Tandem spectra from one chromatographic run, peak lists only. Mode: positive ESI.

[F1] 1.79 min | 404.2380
| m/z | rel. int. |
|---|---|
| 110.076 | 6 |
| 128.088 | 5 |
| 141.083 | 9 |
| 162.112 | 4 |
| 171.099 | 4 |
| 179.139 | 6 |
| 180.127 | 4 |
| 192.134 | 5 |
| 195.138 | 83 |
| 196.142 | 17 |
| 214.135 | 4 |
| 223.138 | 42 |
| 224.142 | 6 |
| 225.154 | 55 |
| 226.158 | 5 |
| 242.185 | 7 |
| 254.185 | 28 |
| 320.204 | 100 |
| 321.205 | 18 |
| 322.214 | 6 |
| 332.208 | 8 |
| 348.203 | 6 |
| 350.221 | 15 |
| 352.228 | 6 |
| 368.230 | 8 |
| 370.212 | 5 |
| 386.243 | 7 |
| 402.251 | 8 |

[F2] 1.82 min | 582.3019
| m/z | rel. int. |
|---|---|
| 127.055 | 12 |
| 130.100 | 10 |
| 211.135 | 10 |
| 223.140 | 12 |
| 239.135 | 10 |
| 241.149 | 11 |
| 270.186 | 22 |
| 301.173 | 10 |
| 336.201 | 25 |
| 337.202 | 10 |
| 338.256 | 10 |
| 342.209 | 9 |
| 348.206 | 12 |
| 366.217 | 23 |
| 444.258 | 20 |
| 468.267 | 18 |
| 528.295 | 41 |
| 529.297 | 12 |
| 530.282 | 35 |
| 530.348 | 23 |
| 546.306 | 100 |
| 547.305 | 39 |
| 548.310 | 11 |
| 548.354 | 12 |
| 564.318 | 29 |
| 565.331 | 13 |
| 566.308 | 16 |
| 566.385 | 10 |

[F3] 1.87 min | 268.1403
| m/z | rel. int. |
|---|---|
| 110.085 | 12 |
| 116.108 | 4 |
| 127.110 | 4 |
| 128.090 | 6 |
| 129.119 | 5 |
| 130.102 | 4 |
| 141.084 | 8 |
| 156.099 | 21 |
| 165.124 | 11 |
| 166.088 | 3 |
| 175.143 | 8 |
| 183.138 | 14 |
| 187.094 | 3 |
| 192.125 | 3 |
| 208.136 | 6 |
| 210.154 | 39 |
| 211.136 | 100 |
| 212.144 | 6 |
| 223.192 | 4 |
| 225.158 | 7 |
| 232.110 | 3 |
| 233.179 | 3 |
| 236.156 | 4 |
| 248.142 | 4 |
| 249.145 | 4 |
| 253.162 | 6 |
| 255.164 | 4 |
| 266.154 | 3 |

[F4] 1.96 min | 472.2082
| m/z | rel. int. |
|---|---|
| 126.070 | 14 |
| 142.072 | 16 |
| 174.099 | 48 |
| 182.104 | 15 |
| 190.096 | 18 |
| 204.109 | 21 |
| 226.098 | 35 |
| 245.124 | 24 |
| 246.130 | 65 |
| 256.117 | 16 |
| 270.137 | 20 |
| 274.128 | 65 |
| 275.137 | 23 |
| 288.144 | 33 |
| 292.142 | 44 |
| 305.149 | 43 |
| 310.140 | 15 |
| 316.144 | 38 |
| 330.156 | 16 |
| 334.157 | 65 |
| 335.161 | 15 |
| 358.161 | 22 |
| 388.175 | 23 |
| 418.192 | 63 |
| 419.199 | 19 |
| 433.275 | 25 |
| 436.204 | 100 |
| 437.210 | 18 |

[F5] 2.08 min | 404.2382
| m/z | rel. int. |
|---|---|
| 112.067 | 17 |
| 141.087 | 12 |
| 175.142 | 7 |
| 182.156 | 8 |
| 185.123 | 7 |
| 195.102 | 7 |
| 195.139 | 100 |
| 196.144 | 7 |
| 197.154 | 10 |
| 223.137 | 92 |
| 224.141 | 15 |
| 225.156 | 81 |
| 226.159 | 13 |
| 235.141 | 8 |
| 242.179 | 13 |
| 243.183 | 8 |
| 254.184 | 42 |
| 255.192 | 9 |
| 320.206 | 78 |
| 321.205 | 24 |
| 322.177 | 7 |
| 322.223 | 10 |
| 332.208 | 9 |
| 350.223 | 26 |
| 351.219 | 11 |
| 352.235 | 6 |
| 368.235 | 21 |
| 386.250 | 11 |

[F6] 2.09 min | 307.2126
| m/z | rel. int. |
|---|---|
| 96.094 | 4 |
| 97.042 | 4 |
| 102.068 | 5 |
| 117.070 | 4 |
| 126.109 | 24 |
| 127.056 | 4 |
| 128.127 | 5 |
| 131.099 | 4 |
| 145.156 | 7 |
| 164.129 | 17 |
| 168.125 | 5 |
| 176.131 | 15 |
| 177.133 | 5 |
| 181.156 | 10 |
| 193.159 | 6 |
| 194.145 | 7 |
| 198.142 | 10 |
| 211.171 | 5 |
| 214.135 | 7 |
| 216.153 | 10 |
| 223.175 | 100 |
| 224.181 | 22 |
| 225.154 | 9 |
| 235.171 | 6 |
| 243.169 | 10 |
| 253.190 | 14 |
| 271.202 | 9 |
| 289.212 | 4 |

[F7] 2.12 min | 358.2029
| m/z | rel. int. |
|---|---|
| 101.084 | 14 |
| 110.083 | 25 |
| 112.056 | 15 |
| 127.104 | 100 |
| 128.067 | 10 |
| 128.106 | 10 |
| 153.084 | 11 |
| 155.105 | 25 |
| 157.129 | 12 |
| 179.141 | 11 |
| 186.113 | 33 |
| 187.097 | 29 |
| 191.144 | 17 |
| 197.125 | 11 |
| 198.154 | 15 |
| 201.152 | 16 |
| 213.151 | 11 |
| 220.140 | 16 |
| 225.158 | 15 |
| 226.154 | 18 |
| 228.155 | 25 |
| 255.174 | 12 |
| 259.180 | 16 |
| 266.148 | 12 |
| 276.167 | 15 |
| 284.160 | 21 |
| 303.211 | 12 |
| 356.203 | 14 |

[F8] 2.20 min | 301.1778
| m/z | rel. int. |
|---|---|
| 122.076 | 10 |
| 127.103 | 100 |
| 128.106 | 11 |
| 130.102 | 9 |
| 135.111 | 9 |
| 138.077 | 10 |
| 139.076 | 8 |
| 141.123 | 10 |
| 144.132 | 8 |
| 147.098 | 17 |
| 151.111 | 10 |
| 155.103 | 56 |
| 182.109 | 8 |
| 189.120 | 10 |
| 204.129 | 8 |
| 207.144 | 8 |
| 209.118 | 8 |
| 219.147 | 9 |
| 225.157 | 18 |
| 226.145 | 8 |
| 228.158 | 8 |
| 240.170 | 9 |
| 241.138 | 11 |
| 244.162 | 30 |
| 255.172 | 8 |
| 259.182 | 13 |
| 270.200 | 9 |
| 276.144 | 8 |

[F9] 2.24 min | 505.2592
| m/z | rel. int. |
|---|---|
| 112.065 | 61 |
| 113.068 | 9 |
| 117.076 | 8 |
| 126.072 | 8 |
| 127.104 | 25 |
| 138.077 | 9 |
| 156.084 | 19 |
| 166.072 | 12 |
| 174.102 | 14 |
| 184.085 | 7 |
| 189.111 | 34 |
| 205.124 | 100 |
| 206.121 | 10 |
| 233.126 | 30 |
| 235.141 | 36 |
| 236.141 | 14 |
| 253.151 | 55 |
| 254.153 | 7 |
| 263.138 | 15 |
| 268.166 | 7 |
| 286.182 | 38 |
| 343.210 | 12 |
| 407.263 | 8 |
| 409.229 | 8 |
| 421.234 | 57 |
| 422.229 | 11 |
| 433.247 | 8 |
| 451.244 | 21 |

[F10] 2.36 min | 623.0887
| m/z | rel. int. |
|---|---|
| 269.974 | 6 |
| 287.984 | 5 |
| 289.987 | 5 |
| 311.988 | 6 |
| 332.002 | 9 |
| 333.998 | 5 |
| 352.007 | 9 |
| 374.017 | 4 |
| 392.028 | 4 |
| 394.025 | 23 |
| 396.022 | 5 |
| 414.034 | 12 |
| 416.031 | 17 |
| 456.050 | 19 |
| 458.046 | 7 |
| 476.058 | 20 |
| 478.055 | 39 |
| 540.081 | 100 |
| 541.084 | 15 |
| 558.093 | 34 |
| 559.095 | 6 |

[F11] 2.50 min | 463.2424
| m/z | rel. int. |
|---|---|
| 102.067 | 15 |
| 130.066 | 13 |
| 138.073 | 14 |
| 167.104 | 17 |
| 187.097 | 13 |
| 199.096 | 12 |
| 205.127 | 84 |
| 206.128 | 18 |
| 226.153 | 17 |
| 233.122 | 56 |
| 234.137 | 14 |
| 235.142 | 43 |
| 236.137 | 14 |
| 244.163 | 18 |
| 253.154 | 56 |
| 255.155 | 12 |
| 263.141 | 21 |
| 282.153 | 14 |
| 283.185 | 12 |
| 301.191 | 21 |
| 304.172 | 16 |
| 305.182 | 18 |
| 346.218 | 12 |
| 352.199 | 21 |
| 379.215 | 100 |
| 380.214 | 21 |
| 409.230 | 32 |
| 427.236 | 13 |

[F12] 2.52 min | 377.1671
| m/z | rel. int. |
|---|---|
| 102.069 | 25 |
| 133.078 | 57 |
| 139.068 | 18 |
| 144.088 | 15 |
| 155.101 | 13 |
| 156.099 | 17 |
| 171.098 | 15 |
| 172.084 | 19 |
| 181.086 | 56 |
| 182.073 | 54 |
| 189.118 | 20 |
| 199.097 | 52 |
| 216.153 | 14 |
| 217.115 | 100 |
| 217.150 | 20 |
| 218.116 | 25 |
| 225.115 | 12 |
| 227.096 | 34 |
| 228.083 | 14 |
| 244.126 | 26 |
| 245.111 | 28 |
| 252.127 | 12 |
| 277.156 | 14 |
| 291.199 | 12 |
| 296.172 | 13 |
| 319.196 | 12 |
| 357.215 | 18 |
| 375.234 | 31 |

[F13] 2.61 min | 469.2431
| m/z | rel. int. |
|---|---|
| 126.108 | 9 |
| 128.085 | 9 |
| 164.127 | 30 |
| 176.132 | 29 |
| 192.127 | 12 |
| 194.145 | 14 |
| 198.135 | 12 |
| 214.134 | 11 |
| 216.153 | 43 |
| 217.152 | 9 |
| 225.155 | 9 |
| 228.152 | 12 |
| 243.166 | 20 |
| 289.184 | 9 |
| 291.172 | 13 |
| 307.202 | 13 |
| 313.219 | 11 |
| 323.197 | 12 |
| 325.221 | 15 |
| 339.202 | 13 |
| 353.220 | 10 |
| 385.214 | 100 |
| 386.217 | 21 |
| 388.238 | 12 |
| 397.215 | 18 |
| 415.227 | 27 |
| 415.261 | 13 |
| 433.280 | 19 |

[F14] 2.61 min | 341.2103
| m/z | rel. int. |
|---|---|
| 110.082 | 5 |
| 116.086 | 10 |
| 124.054 | 4 |
| 125.085 | 5 |
| 127.105 | 17 |
| 130.068 | 8 |
| 147.096 | 46 |
| 158.110 | 5 |
| 172.135 | 5 |
| 173.118 | 4 |
| 175.147 | 4 |
| 177.055 | 5 |
| 189.110 | 6 |
| 191.141 | 4 |
| 195.102 | 5 |
| 195.141 | 9 |
| 198.110 | 6 |
| 199.133 | 4 |
| 227.134 | 18 |
| 244.164 | 100 |
| 245.164 | 11 |
| 255.148 | 4 |
| 257.118 | 4 |
| 258.144 | 6 |
| 272.182 | 4 |
| 282.138 | 5 |
| 325.201 | 5 |
| 326.199 | 7 |

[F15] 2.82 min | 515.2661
| m/z | rel. int. |
|---|---|
| 113.105 | 17 |
| 115.099 | 29 |
| 140.090 | 18 |
| 148.082 | 15 |
| 155.066 | 100 |
| 172.095 | 23 |
| 187.094 | 17 |
| 197.127 | 20 |
| 205.111 | 28 |
| 215.142 | 15 |
| 221.112 | 17 |
| 251.158 | 16 |
| 283.192 | 23 |
| 294.169 | 46 |
| 311.186 | 37 |
| 313.157 | 14 |
| 329.201 | 19 |
| 340.212 | 17 |
| 344.201 | 32 |
| 345.189 | 18 |
| 351.187 | 35 |
| 368.267 | 18 |
| 386.192 | 19 |
| 386.227 | 45 |
| 387.242 | 28 |
| 445.917 | 15 |
| 456.249 | 23 |
| 497.277 | 15 |

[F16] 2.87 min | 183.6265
| m/z | rel. int. |
|---|---|
| 97.046 | 6 |
| 100.946 | 6 |
| 107.095 | 9 |
| 109.113 | 9 |
| 110.087 | 100 |
| 111.089 | 6 |
| 114.108 | 9 |
| 114.979 | 9 |
| 115.073 | 6 |
| 116.088 | 7 |
| 118.984 | 7 |
| 120.070 | 6 |
| 139.144 | 6 |
| 141.120 | 6 |
| 142.123 | 6 |
| 149.001 | 6 |
| 156.096 | 49 |
| 157.103 | 11 |
| 164.107 | 6 |
| 166.961 | 6 |
| 167.019 | 6 |
| 167.104 | 9 |
| 175.145 | 5 |

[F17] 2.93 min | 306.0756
| m/z | rel. int. |
|---|---|
| 95.063 | 3 |
| 96.097 | 4 |
| 98.998 | 7 |
| 112.065 | 100 |
| 113.064 | 5 |
| 121.103 | 4 |
| 126.110 | 7 |
| 142.105 | 3 |
| 145.060 | 3 |
| 162.118 | 3 |
| 164.131 | 5 |
| 173.159 | 3 |
| 178.086 | 16 |
| 183.138 | 4 |
| 188.046 | 3 |
| 194.807 | 3 |
| 197.130 | 5 |
| 199.128 | 3 |
| 201.153 | 4 |
| 210.108 | 4 |
| 210.140 | 3 |
| 223.175 | 14 |
| 228.165 | 4 |
| 246.946 | 3 |
| 253.200 | 7 |
| 261.147 | 3 |
| 264.969 | 3 |
| 304.240 | 3 |

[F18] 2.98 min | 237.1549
| m/z | rel. int. |
|---|---|
| 96.070 | 6 |
| 99.108 | 5 |
| 110.087 | 100 |
| 111.066 | 4 |
| 118.079 | 5 |
| 120.067 | 3 |
| 123.056 | 4 |
| 128.955 | 4 |
| 136.094 | 5 |
| 139.102 | 4 |
| 146.106 | 4 |
| 153.122 | 4 |
| 157.141 | 6 |
| 162.129 | 4 |
| 164.142 | 21 |
| 165.141 | 12 |
| 166.087 | 5 |
| 167.013 | 5 |
| 174.130 | 4 |
| 176.137 | 7 |
| 204.105 | 5 |
| 207.112 | 4 |
| 209.166 | 17 |
| 211.141 | 4 |
| 217.141 | 7 |
| 220.153 | 6 |
| 229.159 | 4 |
| 235.151 | 17 |

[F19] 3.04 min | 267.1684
| m/z | rel. int. |
|---|---|
| 99.076 | 8 |
| 110.085 | 22 |
| 118.102 | 10 |
| 122.087 | 97 |
| 123.095 | 73 |
| 124.103 | 36 |
| 139.114 | 12 |
| 140.103 | 9 |
| 141.085 | 10 |
| 150.091 | 9 |
| 150.120 | 10 |
| 163.108 | 10 |
| 164.135 | 8 |
| 165.126 | 17 |
| 175.141 | 12 |
| 183.136 | 10 |
| 191.148 | 11 |
| 192.138 | 20 |
| 209.168 | 97 |
| 210.171 | 17 |
| 211.136 | 46 |
| 219.151 | 9 |
| 221.172 | 27 |
| 222.149 | 10 |
| 237.165 | 79 |
| 239.184 | 100 |
| 240.187 | 13 |
| 249.166 | 20 |

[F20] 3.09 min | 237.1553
| m/z | rel. int. |
|---|---|
| 99.110 | 2 |
| 109.072 | 2 |
| 110.086 | 100 |
| 111.083 | 4 |
| 118.084 | 2 |
| 122.086 | 3 |
| 133.118 | 2 |
| 135.055 | 2 |
| 135.118 | 2 |
| 136.102 | 2 |
| 138.086 | 2 |
| 147.110 | 2 |
| 149.100 | 2 |
| 154.091 | 2 |
| 164.141 | 29 |
| 165.142 | 3 |
| 166.083 | 4 |
| 167.086 | 2 |
| 174.090 | 2 |
| 176.140 | 2 |
| 183.007 | 2 |
| 183.066 | 2 |
| 185.119 | 2 |
| 187.126 | 2 |
| 192.135 | 2 |
| 209.171 | 9 |
| 219.155 | 4 |
| 220.138 | 4 |

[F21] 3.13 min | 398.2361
| m/z | rel. int. |
|---|---|
| 102.068 | 9 |
| 110.086 | 94 |
| 111.090 | 8 |
| 129.123 | 7 |
| 144.096 | 6 |
| 148.077 | 9 |
| 150.114 | 6 |
| 178.157 | 59 |
| 179.156 | 14 |
| 197.125 | 7 |
| 206.155 | 6 |
| 223.184 | 100 |
| 224.185 | 15 |
| 228.149 | 6 |
| 251.187 | 22 |
| 252.188 | 6 |
| 255.186 | 6 |
| 261.179 | 15 |
| 279.124 | 7 |
| 299.724 | 6 |
| 307.181 | 7 |
| 308.203 | 7 |
| 321.204 | 8 |
| 330.700 | 6 |
| 331.718 | 6 |
| 341.196 | 6 |
| 344.028 | 6 |
| 380.071 | 9 |

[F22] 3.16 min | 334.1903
| m/z | rel. int. |
|---|---|
| 96.094 | 6 |
| 102.068 | 10 |
| 114.086 | 9 |
| 114.107 | 22 |
| 130.068 | 6 |
| 148.085 | 16 |
| 149.080 | 11 |
| 154.118 | 7 |
| 155.105 | 6 |
| 159.016 | 6 |
| 159.135 | 100 |
| 160.133 | 10 |
| 166.079 | 7 |
| 169.121 | 9 |
| 173.143 | 7 |
| 182.069 | 7 |
| 190.044 | 6 |
| 191.137 | 8 |
| 200.094 | 6 |
| 207.140 | 10 |
| 217.111 | 7 |
| 228.151 | 6 |
| 235.020 | 6 |
| 237.125 | 7 |
| 247.160 | 6 |
| 255.139 | 6 |
| 267.142 | 7 |
| 274.994 | 6 |

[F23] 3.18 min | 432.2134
| m/z | rel. int. |
|---|---|
| 110.073 | 5 |
| 125.090 | 8 |
| 145.076 | 17 |
| 147.095 | 7 |
| 167.095 | 6 |
| 167.113 | 5 |
| 173.077 | 26 |
| 175.107 | 5 |
| 179.145 | 7 |
| 183.140 | 5 |
| 189.113 | 100 |
| 190.115 | 13 |
| 192.110 | 5 |
| 213.043 | 6 |
| 216.127 | 7 |
| 225.156 | 5 |
| 231.127 | 8 |
| 237.145 | 5 |
| 241.131 | 5 |
| 241.157 | 5 |
| 253.157 | 5 |
| 258.195 | 5 |
| 272.113 | 6 |
| 309.203 | 5 |
| 326.221 | 5 |
| 353.207 | 5 |
| 353.730 | 5 |
| 387.253 | 6 |

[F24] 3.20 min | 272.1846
| m/z | rel. int. |
|---|---|
| 110.082 | 15 |
| 116.087 | 26 |
| 121.092 | 9 |
| 136.085 | 8 |
| 140.103 | 7 |
| 143.115 | 7 |
| 144.086 | 100 |
| 145.078 | 8 |
| 149.110 | 10 |
| 150.114 | 12 |
| 151.112 | 7 |
| 166.139 | 7 |
| 169.148 | 7 |
| 172.974 | 8 |
| 175.141 | 12 |
| 182.104 | 8 |
| 184.982 | 10 |
| 190.991 | 9 |
| 195.138 | 16 |
| 196.142 | 7 |
| 202.995 | 13 |
| 203.173 | 7 |
| 211.136 | 24 |
| 221.134 | 10 |
| 227.170 | 11 |
| 238.915 | 8 |
| 241.115 | 12 |
| 270.143 | 8 |

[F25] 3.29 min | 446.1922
| m/z | rel. int. |
|---|---|
| 112.066 | 6 |
| 134.046 | 5 |
| 135.046 | 6 |
| 140.104 | 6 |
| 148.083 | 7 |
| 152.077 | 100 |
| 153.088 | 8 |
| 164.078 | 8 |
| 168.102 | 6 |
| 171.096 | 5 |
| 176.080 | 21 |
| 189.114 | 5 |
| 194.094 | 48 |
| 195.095 | 9 |
| 203.130 | 6 |
| 205.027 | 5 |
| 209.133 | 7 |
| 218.103 | 8 |
| 233.137 | 7 |
| 235.031 | 16 |
| 260.126 | 7 |
| 270.127 | 7 |
| 278.132 | 13 |
| 296.139 | 10 |
| 314.156 | 49 |
| 315.153 | 11 |
| 318.167 | 10 |
| 346.093 | 7 |

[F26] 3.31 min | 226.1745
| m/z | rel. int. |
|---|---|
| 95.071 | 7 |
| 103.068 | 13 |
| 105.082 | 5 |
| 112.098 | 8 |
| 113.121 | 5 |
| 122.960 | 6 |
| 125.089 | 100 |
| 126.097 | 11 |
| 133.095 | 6 |
| 136.095 | 6 |
| 136.128 | 6 |
| 137.869 | 6 |
| 140.037 | 8 |
| 141.083 | 18 |
| 150.090 | 8 |
| 150.968 | 6 |
| 154.094 | 57 |
| 161.096 | 6 |
| 176.027 | 5 |
| 181.155 | 28 |
| 183.056 | 5 |
| 185.950 | 6 |
| 192.046 | 7 |
| 194.971 | 10 |
| 202.997 | 13 |
| 209.157 | 71 |
| 210.163 | 20 |
| 211.162 | 10 |

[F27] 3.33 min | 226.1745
| m/z | rel. int. |
|---|---|
| 98.086 | 4 |
| 111.068 | 3 |
| 112.042 | 6 |
| 112.091 | 9 |
| 120.101 | 4 |
| 121.086 | 3 |
| 125.087 | 100 |
| 125.115 | 3 |
| 126.089 | 6 |
| 127.106 | 4 |
| 136.095 | 5 |
| 136.127 | 4 |
| 137.085 | 4 |
| 141.087 | 10 |
| 143.103 | 3 |
| 146.105 | 3 |
| 148.104 | 3 |
| 153.091 | 6 |
| 153.981 | 4 |
| 154.094 | 53 |
| 155.091 | 5 |
| 156.104 | 3 |
| 165.084 | 3 |
| 181.158 | 9 |
| 184.983 | 5 |
| 202.992 | 5 |
| 209.159 | 77 |
| 210.158 | 23 |

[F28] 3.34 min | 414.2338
| m/z | rel. int. |
|---|---|
| 110.087 | 10 |
| 115.102 | 9 |
| 127.103 | 18 |
| 139.105 | 10 |
| 143.102 | 13 |
| 147.096 | 48 |
| 148.100 | 13 |
| 155.099 | 33 |
| 156.115 | 8 |
| 159.101 | 10 |
| 169.119 | 10 |
| 171.098 | 47 |
| 189.132 | 9 |
| 197.132 | 8 |
| 209.122 | 14 |
| 212.137 | 12 |
| 217.146 | 15 |
| 226.143 | 11 |
| 227.146 | 8 |
| 244.164 | 100 |
| 245.169 | 11 |
| 249.177 | 11 |
| 278.197 | 8 |
| 286.179 | 9 |
| 301.191 | 32 |
| 302.197 | 12 |
| 376.249 | 10 |
| 396.243 | 12 |

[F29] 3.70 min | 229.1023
| m/z | rel. int. |
|---|---|
| 103.073 | 8 |
| 110.083 | 7 |
| 120.098 | 11 |
| 125.131 | 8 |
| 141.085 | 100 |
| 142.089 | 18 |
| 148.960 | 6 |
| 151.156 | 7 |
| 156.103 | 7 |
| 158.942 | 6 |
| 160.959 | 7 |
| 168.134 | 7 |
| 168.945 | 6 |
| 169.040 | 7 |
| 169.080 | 6 |
| 170.113 | 6 |
| 179.072 | 6 |
| 181.124 | 10 |
| 182.930 | 6 |
| 185.122 | 11 |
| 194.117 | 7 |
| 194.971 | 10 |
| 196.080 | 6 |
| 202.994 | 12 |
| 209.164 | 6 |
| 211.065 | 6 |
| 211.098 | 37 |
| 212.102 | 11 |

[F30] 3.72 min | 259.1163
| m/z | rel. int. |
|---|---|
| 95.037 | 8 |
| 110.083 | 8 |
| 112.065 | 77 |
| 112.095 | 10 |
| 115.105 | 8 |
| 121.094 | 37 |
| 127.079 | 10 |
| 128.092 | 12 |
| 129.087 | 10 |
| 129.117 | 7 |
| 130.066 | 8 |
| 149.009 | 8 |
| 149.093 | 32 |
| 150.089 | 8 |
| 161.151 | 10 |
| 166.119 | 8 |
| 167.107 | 53 |
| 168.110 | 16 |
| 183.145 | 8 |
| 184.098 | 8 |
| 184.121 | 8 |
| 195.103 | 100 |
| 196.107 | 16 |
| 196.175 | 8 |
| 198.111 | 8 |
| 213.117 | 27 |
| 222.092 | 8 |
| 241.117 | 16 |

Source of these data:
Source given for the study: Colostethus panamansis
Instrument: maXis
Study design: Bacterial isolates cultured from the skin of Panamanian rocket frogs were extracted and profiled by LC-MS/MS to map metabolites onto a 3D frog model. Isolates come from dorsal and ventral body regions of four frogs. Controls include an R2A medium blank and pure compounds.
Sample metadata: setting: dorsal skin; medium: R2A broth; extract: ethyl acetate
Project: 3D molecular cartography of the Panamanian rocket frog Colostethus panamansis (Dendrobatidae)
